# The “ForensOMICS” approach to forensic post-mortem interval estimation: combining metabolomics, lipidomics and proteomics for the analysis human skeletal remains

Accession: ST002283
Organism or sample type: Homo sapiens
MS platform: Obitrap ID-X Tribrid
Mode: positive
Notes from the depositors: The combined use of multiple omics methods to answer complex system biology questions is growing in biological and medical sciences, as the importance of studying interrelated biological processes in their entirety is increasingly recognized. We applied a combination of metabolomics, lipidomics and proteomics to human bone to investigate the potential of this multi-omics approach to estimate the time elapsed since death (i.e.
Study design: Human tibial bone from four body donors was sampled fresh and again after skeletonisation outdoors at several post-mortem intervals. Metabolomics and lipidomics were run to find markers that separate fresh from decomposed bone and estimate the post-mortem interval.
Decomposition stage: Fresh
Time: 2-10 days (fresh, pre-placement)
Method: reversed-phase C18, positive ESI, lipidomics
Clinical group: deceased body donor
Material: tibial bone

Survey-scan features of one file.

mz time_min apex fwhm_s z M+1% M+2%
778.5475 4.74 1.0e6 9 - - -
719.5706 4.74 9.9e5 7 1 44 -
1002.7562 4.74 9.7e5 3 1 67 -
775.4846 4.74 9.4e5 3 2 64 -
652.5510 4.74 9.4e5 5 - - -
828.6558 4.74 8.3e5 5 - - -
667.5340 4.74 8.1e5 25 - - -
982.7866 4.74 8.0e5 5 - - -
979.6848 4.74 8.0e5 4 - - -
676.5515 4.74 7.9e5 11 - - -
923.6379 4.74 7.8e5 6 2 93 -
1020.7695 4.74 7.5e5 7 1 72 -
784.6295 4.74 7.4e5 11 - - -
540.4109 4.74 7.0e5 6 - - -
709.4460 4.74 6.9e5 5 - - -
643.4063 4.74 6.8e5 8 - - -
646.9708 4.74 6.3e5 2 - - -
811.6491 4.74 6.3e5 11 - - -
812.6606 4.74 5.6e5 5 - - -
804.6037 4.74 5.6e5 5 - - -
925.7156 4.74 5.4e5 14 - - -
684.5629 4.74 5.4e5 10 - - -
880.6504 4.74 5.3e5 12 - - -
974.7284 4.75 1.1e6 11 1 69 -
707.5438 4.75 9.5e5 5 1 50 -
884.6807 4.75 8.2e5 11 - - -
671.4864 4.76 1.6e6 9 1 58 -
997.6942 4.76 7.9e5 4 1 83 -
531.3873 4.76 7.0e5 11 - - -
955.6839 4.76 6.5e5 13 - - -
999.7868 4.76 5.6e5 8 - - -
1015.7033 4.76 5.6e5 10 - - -
1013.6905 4.76 5.3e5 9 - - -
996.7673 4.77 2.0e6 10 - - -
968.7384 4.77 1.7e6 8 - - -
976.7429 4.77 1.4e6 11 1 68 -
815.5647 4.77 1.4e6 8 1 51 -
629.4740 4.77 1.2e6 7 1 46 -
824.6240 4.77 1.1e6 10 1 62 -
798.6084 4.77 7.3e5 6 - - -
1005.7670 4.77 7.2e5 8 - - -
853.6582 4.77 7.2e5 9 - - -
854.6336 4.77 7.1e5 10 1 66 -
773.5537 4.77 6.6e5 8 1 71 -
589.4829 4.77 6.3e5 9 - - -
783.6170 4.77 5.8e5 12 - - -
784.5918 4.77 5.8e5 9 - - -
813.6276 4.78 2.4e6 7 1 42 -
811.6119 4.78 1.2e6 8 - - -
984.7284 4.78 8.3e5 13 - - -
702.5884 4.78 8.0e5 6 1 55 -
649.5018 4.78 7.1e5 9 1 45 -
987.7496 4.78 6.7e5 11 - - -
831.5949 4.78 5.6e5 9 - - -
861.6050 4.78 5.4e5 7 - - -
856.6494 4.79 9.2e5 11 1 80 -
850.6398 4.79 9.1e5 11 1 59 -
795.6172 4.79 9.1e5 11 - - -
868.6477 4.81 6.1e5 11 - - -
817.5795 4.82 2.6e6 9 1 50 -
728.6026 4.82 1.9e6 8 - - -
655.4913 4.82 1.2e6 7 1 48 -
841.5794 4.82 1.2e6 9 - - -
605.4771 4.82 1.2e6 9 1 45 -
845.6083 4.82 8.5e5 9 - - -
766.5830 4.82 6.5e5 9 - - -
873.6854 4.82 5.7e5 9 - - -
1010.7480 4.83 1.0e6 11 1 54 -
836.6244 4.85 2.6e6 9 1 61 -
999.7104 4.85 2.4e6 6 1 59 -
794.6139 4.85 2.0e6 11 - - -
864.6556 4.85 2.0e6 12 1 46 -
980.7739 4.85 1.9e6 12 1 61 -
650.5361 4.85 1.7e6 8 1 59 -
898.6967 4.85 1.7e6 7 1 51 -
985.7323 4.85 1.6e6 11 1 57 -
1168.8502 4.85 1.6e6 5 - - -
950.7273 4.85 1.5e6 11 - - -
872.6814 4.85 1.5e6 7 - - -
631.4923 4.85 1.5e6 8 1 59 -
954.7583 4.85 1.5e6 10 1 53 -
973.6959 4.85 1.4e6 10 - - -
826.6397 4.85 1.4e6 12 1 37 -
926.7276 4.85 1.4e6 10 1 49 -
810.6461 4.85 1.4e6 12 - - -
808.6299 4.85 1.3e6 11 1 72 -
675.5165 4.85 1.3e6 8 1 35 -
768.5980 4.85 1.3e6 11 1 50 -
969.7420 4.85 1.3e6 11 1 72 -
953.7479 4.85 1.2e6 10 - - -
959.7184 4.85 1.2e6 6 - - -
957.7002 4.85 1.2e6 6 - - -
966.7205 4.85 1.2e6 11 - - -
487.3615 4.85 1.1e6 5 - - -
887.6121 4.85 1.1e6 3 2 85 -
703.5404 4.85 1.1e6 2 - - -
998.7828 4.85 1.1e6 10 - - -
729.6061 4.85 1.1e6 9 - - -
771.0515 4.85 1.0e6 2 - - -
753.4724 4.85 9.5e5 2 - - -
665.4204 4.85 9.4e5 2 2 89 -
628.4635 4.85 9.4e5 8 - - -
945.6548 4.85 9.2e5 11 2 90 -
782.6139 4.85 9.1e5 12 - - -
878.6377 4.85 9.1e5 4 - - -
792.5996 4.85 9.1e5 6 - - -
842.5825 4.85 9.0e5 8 - - -
383.3320 4.85 9.0e5 7 - - -
982.7126 4.85 9.0e5 9 - - -
882.6649 4.85 9.0e5 11 - - -
921.6885 4.85 8.8e5 7 - - -
900.7107 4.85 8.8e5 11 1 62 -
1038.7785 4.85 8.8e5 6 - - -
981.6995 4.85 8.5e5 4 - - -
870.6645 4.85 8.4e5 10 - - -
989.6861 4.85 8.4e5 10 - - -
647.4857 4.85 8.4e5 11 - - -
922.6965 4.85 8.3e5 11 - - -
627.4603 4.85 8.1e5 7 - - -
897.6841 4.85 8.0e5 9 - - -
896.6805 4.85 7.9e5 12 - - -
616.4948 4.85 7.8e5 5 - - -
1012.7639 4.85 7.7e5 9 - - -
942.7212 4.85 7.5e5 10 - - -
820.5966 4.85 7.3e5 9 - - -
829.5791 4.85 7.0e5 9 - - -
885.6850 4.85 7.0e5 4 - - -
731.9611 4.85 7.0e5 4 - - -
805.5770 4.85 6.6e5 13 - - -
931.6856 4.85 6.5e5 9 - - -
815.6024 4.85 6.4e5 3 - - -
924.7119 4.85 6.3e5 12 - - -
780.5985 4.85 6.2e5 13 - - -
915.6911 4.85 6.2e5 10 1 70 -
894.6658 4.85 6.1e5 12 1 78 -
492.4056 4.85 6.0e5 6 - - -
787.5695 4.85 5.8e5 5 - - -
939.6906 4.85 5.7e5 11 - - -
940.7048 4.85 5.5e5 9 - - -
909.7206 4.85 5.4e5 9 - - -
1024.7960 4.88 7.4e5 6 - - -
1124.8237 4.89 1.9e6 7 - - -
1096.7933 4.89 1.1e6 3 - - -
1169.8534 4.89 1.1e6 4 - - -
865.5941 4.89 1.0e6 6 2 127 -
1009.7399 4.89 1.0e6 6 - - -
698.5927 4.89 7.8e5 9 1 38 -
1053.7691 4.89 7.5e5 6 - - -
510.4373 4.89 6.5e5 4 - - -
442.3381 4.89 6.4e5 70 - - -
797.4986 4.89 6.2e5 3 - - -
1185.8485 4.89 5.9e5 7 - - -
519.7121 4.89 5.8e5 5 - - -
907.7040 4.89 5.4e5 8 - - -
508.4366 4.91 1.4e6 6 - - -
463.3792 4.96 7.8e5 6 - - -
509.4400 4.96 5.8e5 7 - - -
1097.7961 5.02 6.4e5 5 - - -
508.3264 5.02 5.4e5 8 - - -
776.5763 5.08 9.2e5 16 - - -
681.1408 5.18 6.2e5 6 - - -
878.2821 5.23 6.6e5 3 1 59 59
986.7395 5.23 6.1e5 5 1 57 -
1185.8487 5.23 5.8e5 23 - - -
1124.8235 5.24 1.6e6 3 1 68 29
1008.7385 5.24 1.3e6 6 - - -
850.2506 5.24 1.1e6 5 - - -
1081.8008 5.24 1.1e6 3 - - -
1096.7926 5.24 1.1e6 3 - - -
851.2512 5.24 9.9e5 6 1 83 40
1169.8534 5.24 9.9e5 3 - - -
547.4726 5.28 5.9e5 11 - - -
697.5260 5.28 5.3e5 6 - - -
628.5504 5.29 9.6e5 16 1 47 -
626.5356 5.34 2.3e6 18 1 40 -
642.5306 5.36 1.7e6 12 - - -
647.4856 5.36 8.6e5 8 - - -
643.5341 5.40 6.9e5 15 - - -
554.3933 5.40 6.8e5 4 - - -
573.4882 5.40 6.6e5 13 - - -
539.7191 5.40 6.1e5 17 - - -
632.4946 5.40 6.0e5 19 - - -
786.6085 5.40 5.7e5 15 1 63 -
472.4368 5.42 5.4e5 6 - - -
533.4207 5.45 5.3e5 7 - - -
624.5201 5.47 1.1e6 10 1 36 -
775.4852 5.47 6.2e5 4 2 102 -
1124.8246 5.47 2.0e6 7 - - -
673.5008 5.47 1.9e6 12 1 44 -
591.4987 5.47 1.7e6 16 - - -
1168.8504 5.47 1.7e6 8 - - -
920.6874 5.47 1.6e6 5 - - -
848.6608 5.47 1.3e6 15 1 52 -
820.6300 5.47 1.2e6 22 - - -
1140.8194 5.47 1.1e6 12 - - -
878.6707 5.47 1.1e6 15 1 59 -
923.6387 5.47 1.0e6 2 2 86 -
1184.8453 5.47 9.9e5 5 - - -
834.6138 5.47 8.3e5 8 - - -
631.4915 5.48 9.2e5 35 - - -
